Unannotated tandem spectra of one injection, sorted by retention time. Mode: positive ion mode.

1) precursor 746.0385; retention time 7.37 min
pk 157.0939 100, pk 721.4840 64, pk 721.8189 56, pk 722.1545 36, pk 727.4918 29, pk 742.5142 92, pk 743.0132 75, pk 743.5134 46, pk 744.0024 29, pk 744.2406 36

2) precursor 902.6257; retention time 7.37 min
pk 838.5671 5, pk 841.5822 5, pk 841.9201 7, pk 842.2530 7, pk 872.5972 5, pk 873.6063 55, pk 874.1085 41, pk 874.6092 16, pk 875.1125 5, pk 902.6270 100

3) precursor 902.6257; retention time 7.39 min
pk 778.0370 4, pk 838.5623 5, pk 838.8997 3, pk 841.5821 4, pk 841.9147 6, pk 842.2496 5, pk 873.6053 40, pk 874.1067 32, pk 874.6091 11, pk 902.6255 100

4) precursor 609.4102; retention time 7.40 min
pk 186.9714 1, pk 371.2263 1, pk 447.2930 1, pk 563.3779 1, pk 589.3888 1, pk 590.0630 6, pk 590.3986 6, pk 590.7327 3, pk 591.0656 1, pk 609.4091 100

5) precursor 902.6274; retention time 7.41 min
pk 777.5369 5, pk 778.0378 4, pk 838.5662 4, pk 841.5815 3, pk 841.9207 5, pk 842.2519 3, pk 873.6076 26, pk 874.1085 21, pk 874.6101 8, pk 902.6283 100

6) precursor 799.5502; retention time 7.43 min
pk 740.8326 7, pk 741.1657 7, pk 741.4989 6, pk 741.8318 3, pk 755.5089 3, pk 755.8436 3, pk 774.8547 6, pk 775.1914 6, pk 775.5231 4, pk 799.5511 100

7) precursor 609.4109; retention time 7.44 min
pk 117.0568 1, pk 590.0592 3, pk 590.3986 3, pk 590.7292 1, pk 609.4104 100

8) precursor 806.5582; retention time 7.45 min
pk 157.0939 2, pk 777.5372 47, pk 778.0384 34, pk 778.5432 12, pk 779.0425 3, pk 789.5284 3, pk 804.2065 19, pk 804.5410 25, pk 804.8764 17, pk 806.5579 100

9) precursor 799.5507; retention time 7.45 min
pk 157.0943 5, pk 740.8329 9, pk 741.1626 10, pk 741.5033 7, pk 741.8335 5, pk 756.1815 3, pk 774.8575 9, pk 775.1906 10, pk 775.5245 10, pk 799.5503 100

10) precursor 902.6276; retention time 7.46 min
pk 777.5367 4, pk 778.0377 3, pk 838.5649 3, pk 841.5817 2, pk 841.9194 3, pk 842.2563 2, pk 873.6057 7, pk 874.1077 4, pk 874.6098 2, pk 902.6271 100

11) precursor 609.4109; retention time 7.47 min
pk 117.0573 1, pk 175.1051 1, pk 389.2407 1, pk 447.2868 1, pk 590.0627 1, pk 590.3992 1, pk 590.7285 1, pk 609.4098 100

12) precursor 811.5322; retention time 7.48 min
pk 777.5359 100, pk 778.0371 88, pk 778.5389 57, pk 779.0400 18, pk 807.5615 36, pk 808.0627 46, pk 808.5629 16, pk 808.8808 17, pk 809.2127 22, pk 809.5469 23

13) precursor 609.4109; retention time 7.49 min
pk 117.0573 1, pk 389.2407 1, pk 609.4111 100

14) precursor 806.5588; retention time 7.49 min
pk 157.0939 2, pk 775.5232 1, pk 777.5372 22, pk 778.0387 15, pk 778.5396 5, pk 789.8674 1, pk 804.2056 5, pk 804.5402 7, pk 804.8751 6, pk 806.5581 100

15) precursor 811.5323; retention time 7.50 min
pk 777.5366 100, pk 778.0384 90, pk 778.5389 56, pk 779.0403 23, pk 807.5613 48, pk 808.0637 65, pk 808.5627 29, pk 808.8788 28, pk 809.2133 39, pk 809.5460 31

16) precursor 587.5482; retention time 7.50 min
pk 104.9580 1, pk 176.0422 1, pk 184.8635 1, pk 186.9697 1, pk 519.2617 2, pk 520.2650 1, pk 585.3885 1, pk 585.5335 1, pk 587.5473 100

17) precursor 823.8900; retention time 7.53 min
pk 760.1786 7, pk 760.5137 7, pk 760.8450 6, pk 774.8548 14, pk 775.1901 14, pk 775.5236 9, pk 777.5344 6, pk 778.0375 9, pk 779.0390 7, pk 823.8892 100

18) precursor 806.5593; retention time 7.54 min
pk 157.0943 2, pk 775.5233 1, pk 775.8556 1, pk 777.5387 5, pk 778.0392 4, pk 778.5372 1, pk 804.2064 2, pk 804.5400 2, pk 804.8769 2, pk 806.5582 100

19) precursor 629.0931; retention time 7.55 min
pk 117.0563 1, pk 175.1077 1, pk 186.0981 1, pk 608.7365 1, pk 609.0740 2, pk 609.4102 19, pk 609.7460 17, pk 610.0788 7, pk 610.4158 4, pk 629.0923 100

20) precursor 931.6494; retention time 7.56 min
pk 806.5574 5, pk 807.0594 6, pk 872.2498 9, pk 872.5883 13, pk 872.9228 12, pk 873.2548 6, pk 902.6271 49, pk 903.1284 37, pk 903.6320 15, pk 931.6491 100

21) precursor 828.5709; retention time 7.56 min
pk 774.8557 10, pk 775.1926 13, pk 775.5242 10, pk 824.8898 9, pk 825.5697 15, pk 825.8218 24, pk 826.0758 24, pk 826.3231 20, pk 826.5753 9, pk 828.5705 100

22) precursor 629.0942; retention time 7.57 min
pk 117.0573 1, pk 389.2436 1, pk 609.0698 1, pk 609.4112 13, pk 609.7460 10, pk 610.0804 5, pk 610.4160 2, pk 610.7530 1, pk 627.4125 1, pk 629.0931 100

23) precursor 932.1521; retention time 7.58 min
pk 806.5587 6, pk 807.0635 5, pk 872.2546 5, pk 872.5895 8, pk 872.9205 7, pk 902.6281 42, pk 903.1309 37, pk 903.6312 15, pk 930.6407 11, pk 932.1512 100

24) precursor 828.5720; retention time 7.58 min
pk 774.8552 9, pk 775.1920 12, pk 809.2159 9, pk 824.8926 8, pk 825.5702 15, pk 825.8257 24, pk 826.0746 23, pk 826.3252 16, pk 826.5728 8, pk 828.5720 100

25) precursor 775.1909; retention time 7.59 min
pk 721.8256 4, pk 726.1552 4, pk 726.4918 4, pk 733.2358 5, pk 750.8405 6, pk 751.1736 6, pk 751.5071 4, pk 773.2601 4, pk 773.5195 5, pk 775.1909 100

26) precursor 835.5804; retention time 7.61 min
pk 774.8575 8, pk 775.1910 9, pk 775.5267 8, pk 806.5583 54, pk 807.0607 37, pk 807.5629 11, pk 808.8792 6, pk 809.2133 13, pk 809.5483 12, pk 835.5800 100

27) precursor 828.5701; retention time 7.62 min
pk 774.8577 10, pk 775.1904 13, pk 808.8781 11, pk 809.2151 15, pk 825.5693 22, pk 825.8242 35, pk 826.0750 30, pk 826.3237 26, pk 826.5746 14, pk 828.5710 100

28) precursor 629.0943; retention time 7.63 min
pk 117.0569 1, pk 389.2407 1, pk 447.2878 1, pk 608.7369 1, pk 609.4103 4, pk 609.7433 3, pk 610.0803 1, pk 610.4195 1, pk 627.4136 1, pk 629.0930 100

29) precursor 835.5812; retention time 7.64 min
pk 774.8560 4, pk 775.1915 5, pk 775.5240 3, pk 806.5600 31, pk 807.0594 23, pk 807.5608 8, pk 809.2141 8, pk 809.5479 7, pk 809.8817 4, pk 835.5803 100

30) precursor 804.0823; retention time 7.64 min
pk 157.0938 70, pk 760.5137 29, pk 774.8547 33, pk 775.1895 42, pk 775.5298 29, pk 779.5278 31, pk 779.8567 27, pk 800.5569 90, pk 801.0598 100, pk 801.5599 54

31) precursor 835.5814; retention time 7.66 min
pk 775.1909 2, pk 775.5298 2, pk 806.5600 24, pk 807.0600 18, pk 807.5620 6, pk 808.8776 3, pk 809.2142 8, pk 809.5474 6, pk 809.8835 4, pk 835.5804 100

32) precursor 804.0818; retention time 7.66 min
pk 157.0940 86, pk 745.5046 26, pk 774.8586 26, pk 779.5283 27, pk 779.8645 35, pk 780.1920 28, pk 800.5572 92, pk 801.0605 100, pk 801.5558 46, pk 802.0607 34

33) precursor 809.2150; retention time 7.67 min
pk 806.5594 100, pk 807.0610 95, pk 807.5623 49, pk 809.2144 5

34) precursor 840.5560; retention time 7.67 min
pk 806.5593 100, pk 807.0604 98, pk 807.5636 60, pk 808.0621 23, pk 809.5519 8, pk 836.5850 69, pk 837.0858 85, pk 837.5883 33, pk 838.5662 11, pk 838.8990 9

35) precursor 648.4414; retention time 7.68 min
pk 628.0878 4, pk 628.4210 5, pk 628.7580 40, pk 629.0933 31, pk 629.4266 21, pk 629.7581 11, pk 630.0942 2, pk 644.7798 2, pk 645.1011 2, pk 648.4406 100

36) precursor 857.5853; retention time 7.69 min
pk 794.2038 8, pk 794.5391 15, pk 794.8767 8, pk 795.2081 5, pk 808.8797 7, pk 809.2161 12, pk 809.5468 6, pk 828.5596 7, pk 828.8972 6, pk 857.5881 100

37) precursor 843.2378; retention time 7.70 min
pk 794.5381 13, pk 806.5585 100, pk 807.0599 96, pk 807.5618 46, pk 808.0648 17, pk 840.3344 15, pk 840.5823 16, pk 840.8321 11, pk 841.5826 58, pk 843.2393 82

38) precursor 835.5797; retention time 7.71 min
pk 157.0941 1, pk 779.8601 1, pk 806.5562 7, pk 807.0585 5, pk 807.5639 1, pk 808.8772 2, pk 809.2140 3, pk 809.5461 3, pk 809.8841 2, pk 835.5790 100

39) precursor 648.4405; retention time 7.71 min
pk 175.1056 1, pk 628.0846 2, pk 628.4191 2, pk 628.7589 29, pk 629.0938 22, pk 629.4262 12, pk 629.7629 6, pk 630.0978 2, pk 646.7638 1, pk 648.4400 100

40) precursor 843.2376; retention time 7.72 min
pk 794.5359 13, pk 806.5574 78, pk 807.0593 77, pk 807.5604 35, pk 825.8206 14, pk 826.0701 13, pk 840.3318 20, pk 840.5828 21, pk 841.5822 67, pk 843.2367 100

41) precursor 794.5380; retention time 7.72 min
pk 647.3618 4, pk 736.1617 4, pk 736.4953 4, pk 741.1606 3, pk 745.8369 4, pk 770.1840 4, pk 770.5144 6, pk 774.8544 3, pk 775.5224 4, pk 794.5379 100

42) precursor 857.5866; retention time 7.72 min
pk 794.2024 9, pk 794.5380 11, pk 794.8714 11, pk 808.8786 6, pk 809.2155 8, pk 809.5511 6, pk 828.2267 7, pk 828.5579 8, pk 828.8940 7, pk 857.5903 100

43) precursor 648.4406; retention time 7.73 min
pk 409.2562 1, pk 608.4193 1, pk 628.0858 1, pk 628.4205 2, pk 628.7573 25, pk 629.0923 19, pk 629.4297 10, pk 629.7601 5, pk 630.0967 1, pk 648.4406 100

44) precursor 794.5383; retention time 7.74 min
pk 628.7628 3, pk 741.1647 4, pk 745.8373 4, pk 746.1762 4, pk 747.7432 3, pk 770.1832 6, pk 770.5148 7, pk 775.1886 4, pk 775.5250 3, pk 794.5370 100

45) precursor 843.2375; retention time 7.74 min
pk 794.5376 18, pk 806.5592 35, pk 807.0574 28, pk 807.5620 15, pk 826.0723 14, pk 840.3331 18, pk 840.5838 18, pk 840.8358 15, pk 841.5834 70, pk 843.2374 100

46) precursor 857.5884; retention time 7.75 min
pk 794.2004 11, pk 794.5362 17, pk 794.8738 10, pk 795.2073 6, pk 809.2145 7, pk 828.2276 8, pk 828.5621 13, pk 828.8932 8, pk 840.3328 5, pk 857.5903 100

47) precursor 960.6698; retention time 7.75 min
pk 835.5786 7, pk 836.0824 9, pk 836.5825 5, pk 843.2361 4, pk 877.5957 4, pk 931.6495 44, pk 932.1487 37, pk 932.6517 17, pk 933.1558 6, pk 960.6682 100

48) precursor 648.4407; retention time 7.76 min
pk 389.2398 1, pk 608.4180 1, pk 628.4178 1, pk 628.7583 17, pk 629.0910 12, pk 629.4266 7, pk 629.7632 4, pk 630.0999 1, pk 646.7629 1, pk 648.4401 100

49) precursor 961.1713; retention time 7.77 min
pk 835.5792 7, pk 836.0811 6, pk 877.2621 4, pk 877.5927 4, pk 931.6479 41, pk 932.1502 42, pk 932.6501 16, pk 933.1529 6, pk 959.6595 16, pk 961.1717 100

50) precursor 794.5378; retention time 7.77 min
pk 736.4918 4, pk 740.8331 4, pk 745.5078 4, pk 745.8375 7, pk 765.1743 3, pk 770.1866 5, pk 770.5172 5, pk 770.8542 5, pk 774.8531 3, pk 794.5375 100

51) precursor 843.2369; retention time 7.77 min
pk 794.2035 14, pk 807.0548 12, pk 825.8233 14, pk 826.0696 16, pk 840.0803 12, pk 840.3309 22, pk 840.5806 21, pk 840.8320 14, pk 841.5843 73, pk 843.2367 100

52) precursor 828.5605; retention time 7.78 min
pk 157.0942 12, pk 779.5233 7, pk 779.8623 7, pk 825.5696 25, pk 825.8209 47, pk 826.0724 47, pk 826.3245 33, pk 826.5701 19, pk 826.8257 8, pk 828.5613 100

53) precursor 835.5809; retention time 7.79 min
pk 157.0951 2, pk 779.5275 1, pk 779.8646 1, pk 780.1965 1, pk 813.5518 1, pk 813.8854 1, pk 814.2235 1, pk 833.5640 1, pk 833.8970 1, pk 835.5802 100

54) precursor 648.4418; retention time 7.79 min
pk 117.0573 1, pk 175.1062 1, pk 608.4196 1, pk 628.7601 10, pk 629.0933 7, pk 629.4271 5, pk 629.7614 2, pk 630.0936 1, pk 646.7720 1, pk 648.4409 100

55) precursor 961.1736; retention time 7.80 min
pk 835.5815 6, pk 836.0848 5, pk 836.5833 4, pk 911.2846 3, pk 931.6489 25, pk 932.1502 23, pk 932.6509 9, pk 933.1526 4, pk 959.6608 16, pk 961.1723 100

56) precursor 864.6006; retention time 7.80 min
pk 835.5791 36, pk 836.0822 28, pk 836.5846 11, pk 860.9321 13, pk 861.2645 27, pk 861.6002 18, pk 862.2549 28, pk 862.5869 35, pk 862.9206 28, pk 864.6011 100

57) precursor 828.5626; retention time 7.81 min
pk 157.0940 12, pk 779.5332 6, pk 779.8651 6, pk 825.5711 25, pk 825.8231 44, pk 826.0724 41, pk 826.3242 31, pk 826.5778 18, pk 826.8197 8, pk 828.5621 100

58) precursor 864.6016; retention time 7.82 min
pk 835.5809 32, pk 836.0827 24, pk 860.9316 13, pk 861.2654 25, pk 861.6003 16, pk 861.9329 11, pk 862.2550 24, pk 862.5885 37, pk 862.9193 28, pk 864.6028 100

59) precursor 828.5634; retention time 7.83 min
pk 157.0941 11, pk 779.8628 10, pk 780.1949 5, pk 825.5723 27, pk 825.8228 44, pk 826.0756 46, pk 826.3259 32, pk 826.5745 21, pk 826.8273 8, pk 828.5637 100

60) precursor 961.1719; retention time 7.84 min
pk 835.5819 3, pk 836.0839 4, pk 877.2576 2, pk 877.5914 2, pk 911.6196 2, pk 931.6475 8, pk 932.1519 8, pk 932.6546 3, pk 959.6617 15, pk 961.1722 100

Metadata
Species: Paenibacillus
Instrument: impact HD
Run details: treatment: no additive; time: 96 h; medium: Nutrient Broth; material: bacterial culture extract
Data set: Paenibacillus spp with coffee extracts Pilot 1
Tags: Paenibacillus, Coffee
MassIVE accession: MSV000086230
